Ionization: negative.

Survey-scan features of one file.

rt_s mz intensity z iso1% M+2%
90 920.991 3.8e2 1 89 -
90 562.914 3.7e2 - - -
90 557.911 3.5e2 - - -
90 918.990 2.8e2 - - -
90 559.909 2.8e2 - - -
90 895.047 2.6e2 - - -
90 1365.022 2.5e2 - - -
90 923.985 1.8e2 - - -
90 914.998 1.8e2 - - -
90 438.540 1.5e2 - - -
90 897.039 1.3e2 - - -
90 439.231 1.1e2 - - -
90 1495.910 1.0e2 - - -
90 879.073 9.2e1 - - -
90 501.966 5.3e1 - - -
90 452.031 5.2e1 - - -
90 499.962 4.5e1 - - -
91 372.029 1.2e3 1 35 27
91 928.985 1.0e3 1 33 72
91 1076.876 7.0e1 - - -
91 589.920 6.8e1 - - -
91 623.839 5.0e1 - - -
91 437.242 4.9e1 - - -
92 493.948 1.7e2 - - -
92 537.950 9.7e1 - - -
95 308.781 5.2e1 - - -
96 692.866 1.8e2 1 33 42
96 260.885 1.2e2 - - -
96 307.778 5.2e1 - - -
96 256.887 4.8e1 - - -
97 402.932 4.6e2 1 14 44
97 515.933 1.7e2 - - -
97 114.999 1.7e2 - - -
97 288.921 1.0e2 - - -
97 258.885 9.9e1 - - -
97 571.850 8.4e1 - - -
97 257.887 8.4e1 - - -
97 198.948 7.2e1 - - -
97 631.155 5.6e1 - - -
97 572.859 5.1e1 - - -
97 428.814 4.8e1 - - -
97 314.804 4.3e1 - - -
98 286.925 2.3e2 - - -
98 690.865 2.2e2 - - -
98 254.886 8.3e1 - - -
98 154.959 6.5e1 - - -
98 284.923 5.7e1 - - -
98 305.777 5.2e1 - - -
98 262.890 5.0e1 - - -
98 620.860 5.0e1 - - -
98 318.806 4.9e1 - - -
98 417.936 4.6e1 - - -
98 244.932 4.6e1 - - -
99 574.858 1.0e2 - - -
99 576.853 7.4e1 - - -
99 306.774 6.8e1 - - -
99 430.816 5.8e1 - - -
99 429.818 5.5e1 - - -
99 416.862 5.0e1 - - -
100 316.802 5.4e1 - - -
100 414.859 5.3e1 - - -
100 458.851 5.1e1 - - -
100 315.808 4.3e1 - - -
103 306.777 6.0e1 - - -
103 303.777 4.3e1 - - -
105 304.774 6.7e1 - - -
105 302.775 6.7e1 - - -
105 300.779 5.1e1 - - -
107 999.282 1.1e2 - - -
108 436.027 1.0e3 1 20 20
108 308.774 5.0e1 - - -
110 763.197 6.6e2 - - -
110 765.206 1.3e2 - - -
111 611.126 8.3e2 1 26 16
111 669.042 1.3e2 - - -
111 631.153 1.2e2 - - -
111 117.015 1.0e2 - - -
111 671.033 5.3e1 - - -
111 738.995 5.2e1 - - -
112 513.129 8.0e2 1 23 -
112 668.042 6.1e1 - - -
112 248.934 4.5e1 - - -
113 638.007 5.7e1 - - -
114 883.234 4.0e2 - - -
115 515.146 2.4e2 - - -
115 130.082 1.1e2 - - -
115 640.016 4.3e1 - - -
116 751.193 1.7e3 1 32 -
116 645.169 6.2e2 1 29 -
116 763.193 5.8e2 1 27 -
116 877.072 9.3e1 - - -
118 452.041 1.4e3 - - -
118 451.049 1.4e3 - - -
118 386.048 2.9e2 - - -
118 577.919 1.5e2 - - -
118 579.918 8.7e1 - - -
118 553.966 7.0e1 - - -
119 306.780 4.9e1 - - -
120 661.163 8.6e2 - - -
120 685.162 2.0e2 - - -
122 611.114 5.3e1 - - -
123 645.168 4.4e2 - - -
123 777.208 8.8e1 - - -
123 773.058 6.1e1 - - -
125 1041.290 1.9e2 - - -
127 305.774 5.3e1 - - -
132 793.203 1.0e3 1 35 -
132 849.125 1.7e2 - - -
138 302.778 7.5e1 - - -
140 304.777 7.0e1 - - -
142 464.053 2.6e3 - - -
142 465.063 6.9e2 - - -
142 307.778 4.6e1 - - -
144 305.777 5.7e1 - - -
149 306.775 7.0e1 - - -
152 463.029 2.6e3 1 28 19
152 518.953 1.4e2 - - -
152 508.087 5.2e1 - - -
153 477.012 7.2e2 1 26 -
153 479.026 6.3e2 1 26 -
153 462.024 8.3e1 - - -
153 493.007 7.8e1 - - -
153 305.779 6.3e1 - - -
168 248.929 4.2e1 - - -
169 480.075 2.5e3 - - -
169 681.909 2.2e2 - - -
169 599.955 1.6e2 - - -
169 607.951 1.6e2 - - -
171 305.778 6.0e1 - - -
175 727.173 1.9e2 - - -
175 240.857 4.6e1 - - -
176 250.934 4.8e1 - - -
180 308.775 5.7e1 - - -
180 146.894 4.3e1 - - -
184 305.777 5.9e1 - - -
184 310.772 4.5e1 - - -
185 422.034 7.7e2 - - -
185 421.041 7.7e2 - - -
185 302.777 6.6e1 - - -
186 436.027 3.5e2 - - -
187 323.125 2.9e2 - - -
187 451.002 8.1e1 - - -
190 285.051 5.8e2 1 16 -
192 306.773 5.9e1 - - -
193 771.176 8.1e2 1 33 -
193 827.099 5.0e1 - - -
195 308.778 4.9e1 - - -
196 304.777 7.3e1 - - -
196 306.778 6.5e1 - - -
196 300.783 5.3e1 - - -
197 625.127 1.5e2 - - -
197 303.777 4.7e1 - - -
200 492.624 2.8e3 - - -
200 1041.113 8.0e2 - - -
200 1043.112 6.2e2 - - -
201 492.087 7.4e4 1 4 6
201 996.060 6.7e2 - - -
201 428.094 6.5e2 - - -
201 998.059 4.6e2 - - -
201 621.974 3.6e2 - - -
201 574.924 3.6e2 - - -
201 479.037 3.0e2 - - -
201 388.061 2.5e2 - - -
201 572.925 2.5e2 - - -
202 448.046 2.6e3 - - -
202 573.923 1.6e2 - - -
202 576.924 1.5e2 - - -
202 463.037 1.4e2 - - -
202 541.967 9.4e1 - - -
203 504.961 1.5e2 - - -
207 302.778 6.3e1 - - -
209 307.771 4.7e1 - - -
211 755.181 2.9e3 - - -
211 771.174 9.6e1 - - -
213 693.094 3.2e3 - - -
213 695.098 4.6e2 - - -
213 613.135 2.2e2 - - -
213 841.050 2.1e2 - - -
213 834.987 1.9e2 - - -
213 732.014 8.1e1 - - -
214 1219.268 6.6e4 1 59 24
214 609.127 4.9e4 1 32 -
214 611.148 2.5e3 1 27 -
214 609.727 1.8e3 - - -
214 1347.158 1.7e3 - - -
214 755.020 1.4e3 1 35 52
214 1344.156 1.1e3 1 127 -
214 753.019 1.1e3 - - -
214 1218.263 9.1e2 - - -
214 752.021 8.6e2 - - -
214 754.020 8.5e2 - - -
214 1275.196 8.4e2 1 63 62
214 751.020 6.7e2 - - -
214 749.019 6.5e2 - - -
214 1343.159 6.3e2 - - -
214 1885.335 4.4e2 - - -
214 691.097 4.4e2 1 40 -
214 1248.232 4.4e2 - - -
214 737.008 3.9e2 1 34 -
214 750.041 3.6e2 - - -
214 1233.260 3.5e2 - - -
214 609.513 3.2e2 - - -
214 735.009 3.1e2 - - -
214 734.011 3.0e2 - - -
214 610.711 2.4e2 - - -
214 736.010 2.4e2 - - -
214 608.115 2.2e2 - - -
214 832.990 2.2e2 - - -
214 645.110 2.1e2 - - -
214 623.111 1.9e2 1 40 -
214 1244.234 1.7e2 - - -
214 610.897 1.7e2 - - -
214 727.061 1.6e2 - - -
214 843.062 1.4e2 - - -
214 827.000 8.4e1 - - -
214 625.131 7.7e1 - - -
214 970.110 7.7e1 - - -
214 635.585 5.2e1 - - -
215 711.054 1.6e3 - - -
215 713.052 7.7e2 - - -
215 461.058 2.9e2 - - -
215 607.112 2.4e2 - - -
215 814.972 2.0e2 - - -
215 878.896 1.2e2 - - -
215 701.025 1.2e2 - - -
215 807.942 1.0e2 - - -
215 667.068 7.9e1 - - -
215 804.940 7.5e1 - - -
215 805.949 6.9e1 - - -
216 812.968 3.0e2 - - -
218 577.115 2.5e3 1 37 -
218 633.038 5.9e2 - - -
218 704.998 3.5e2 - - -
218 575.101 1.5e2 - - -
218 591.095 1.2e2 - - -
218 802.946 4.6e1 - - -
219 308.773 4.3e1 - - -
222 739.188 2.2e4 1 30 9
222 841.113 1.2e3 1 38 52
222 885.080 8.3e2 1 39 55
222 795.110 6.0e2 - - -
222 882.077 5.3e2 - - -
222 943.036 3.4e2 - - -
222 834.111 3.1e2 - - -
222 797.109 3.0e2 - - -
222 945.032 2.6e2 - - -
222 866.071 2.2e2 - - -
222 838.114 1.9e2 - - -
222 863.069 1.4e2 - - -
222 1133.277 1.0e2 - - -
222 833.077 6.9e1 - - -
222 970.984 4.9e1 - - -
225 422.045 6.9e2 - - -
225 303.776 4.4e1 - - -
226 156.889 9.0e1 - - -
226 306.773 6.0e1 - - -
228 306.776 6.3e1 - - -
228 302.776 6.1e1 - - -
231 593.132 2.1e3 1 34 -
231 739.022 1.2e2 - - -
231 146.894 4.6e1 - - -
232 231.059 5.1e2 - - -
233 549.069 8.2e1 - - -
234 635.054 1.8e3 - - -
234 290.065 1.1e3 - - -
234 373.026 7.6e2 1 24 -
234 245.072 5.8e2 - - -
234 434.951 5.7e2 - - -
234 579.132 5.6e2 - - -
234 701.012 4.5e2 - - -
234 432.950 4.1e2 - - -
234 431.950 3.5e2 - - -
234 428.953 3.1e2 - - -
234 433.954 3.0e2 - - -
234 346.992 2.6e2 - - -
234 516.916 2.5e2 - - -
234 344.984 2.4e2 - - -
234 287.047 2.3e2 - - -
234 122.964 1.7e2 - - -
234 371.033 1.2e2 - - -
234 808.936 1.1e2 - - -
234 205.042 9.6e1 - - -
234 810.941 7.7e1 - - -
234 179.028 7.7e1 - - -
234 125.020 7.4e1 - - -
234 577.836 7.3e1 - - -
234 580.838 6.3e1 - - -
234 872.943 5.2e1 - - -
235 540.903 6.0e1 - - -
237 609.127 3.8e3 1 34 11
237 752.016 1.2e2 - - -
237 754.011 8.2e1 - - -
237 749.011 7.4e1 - - -
237 758.031 5.3e1 - - -
237 919.077 5.1e1 - - -
238 865.176 2.0e3 1 50 -
238 921.092 2.1e2 - - -
238 923.093 1.2e2 - - -
240 307.076 2.5e2 - - -
243 1153.234 2.8e2 1 68 -
243 625.122 1.9e2 - - -
244 551.286 8.4e1 - - -
244 755.183 6.7e1 - - -
248 307.774 5.1e1 - - -
249 308.773 5.2e1 - - -
254 593.131 2.0e4 - - -
254 594.144 4.1e3 1 31 -
254 1187.283 1.4e3 1 64 27
254 695.057 8.8e2 1 34 48
254 402.075 8.0e2 - - -
254 739.024 7.3e2 1 28 -
254 741.043 6.1e2 1 29 -
254 737.020 5.9e2 1 75 -
254 736.025 5.0e2 - - -
254 733.023 3.7e2 - - -
254 593.727 3.6e2 - - -
254 735.029 2.8e2 - - -
254 734.042 1.9e2 - - -
254 798.976 1.7e2 - - -
254 688.055 1.5e2 - - -
254 693.055 1.4e2 - - -
254 447.080 9.8e1 - - -
254 866.903 8.0e1 - - -
254 793.952 7.9e1 - - -
254 792.950 7.0e1 - - -
254 818.989 6.7e1 - - -
254 801.984 6.7e1 - - -
254 861.897 6.6e1 - - -
254 820.968 6.6e1 - - -
254 858.908 5.8e1 - - -
254 791.950 5.6e1 - - -
254 790.952 4.6e1 - - -
255 868.906 4.8e1 - - -
256 796.970 1.6e2 - - -
256 721.013 1.0e2 1 42 -
256 699.043 9.1e1 - - -
256 719.015 7.1e1 - - -
256 751.009 4.7e1 - - -
257 763.032 4.6e1 - - -
258 623.142 1.3e3 1 35 -
258 769.022 8.6e1 - - -
259 739.184 1.2e2 - - -
260 307.773 4.8e1 - - -
261 609.130 3.7e2 1 32 -
262 402.076 1.8e2 - - -
262 304.775 7.0e1 - - -
262 305.776 5.9e1 - - -
265 146.894 4.6e1 - - -
266 302.775 6.8e1 - - -
267 609.128 3.0e2 1 42 -
268 303.774 4.4e1 - - -
270 240.860 4.5e1 - - -
272 304.775 6.1e1 - - -
274 1155.295 2.5e3 1 57 -
274 579.154 1.7e3 - - -
274 679.064 1.2e3 1 34 51
274 723.028 1.1e3 1 29 -
274 725.051 8.9e2 - - -
274 721.029 8.6e2 1 74 -
274 720.031 7.8e2 - - -
274 717.030 5.7e2 - - -
274 719.031 4.4e2 - - -
274 727.063 2.7e2 - - -
274 780.983 2.6e2 1 40 82
274 672.060 2.1e2 - - -
274 824.961 1.3e2 - - -
274 659.108 1.3e2 - - -
274 846.915 1.0e2 - - -
274 844.911 1.0e2 - - -
274 784.981 9.2e1 - - -
274 533.007 8.9e1 - - -
274 820.957 8.7e1 - - -
274 591.118 6.0e1 - - -
274 747.040 5.1e1 - - -
275 577.138 2.9e4 1 26 -
275 579.553 8.0e1 - - -
279 463.075 3.6e2 - - -
280 607.148 5.9e2 - - -
280 609.136 7.3e1 - - -
280 419.123 6.5e1 - - -
280 303.778 4.5e1 - - -
281 533.281 1.3e2 - - -
284 304.778 6.2e1 - - -
285 306.773 6.7e1 - - -
286 389.111 3.6e2 1 22 -
286 561.040 1.1e2 - - -
286 632.992 5.0e1 - - -
286 631.000 4.6e1 - - -
287 300.780 4.3e1 - - -
289 308.774 6.3e1 - - -
290 782.171 5.2e1 - - -
291 735.052 5.5e2 - - -
291 339.064 2.1e2 - - -
291 442.978 6.7e1 - - -
291 592.907 5.0e1 - - -
292 588.902 1.5e2 - - -
292 440.987 1.4e2 - - -
292 164.041 8.5e1 - - -
292 701.177 6.2e1 1 39 -
292 225.057 4.9e1 - - -
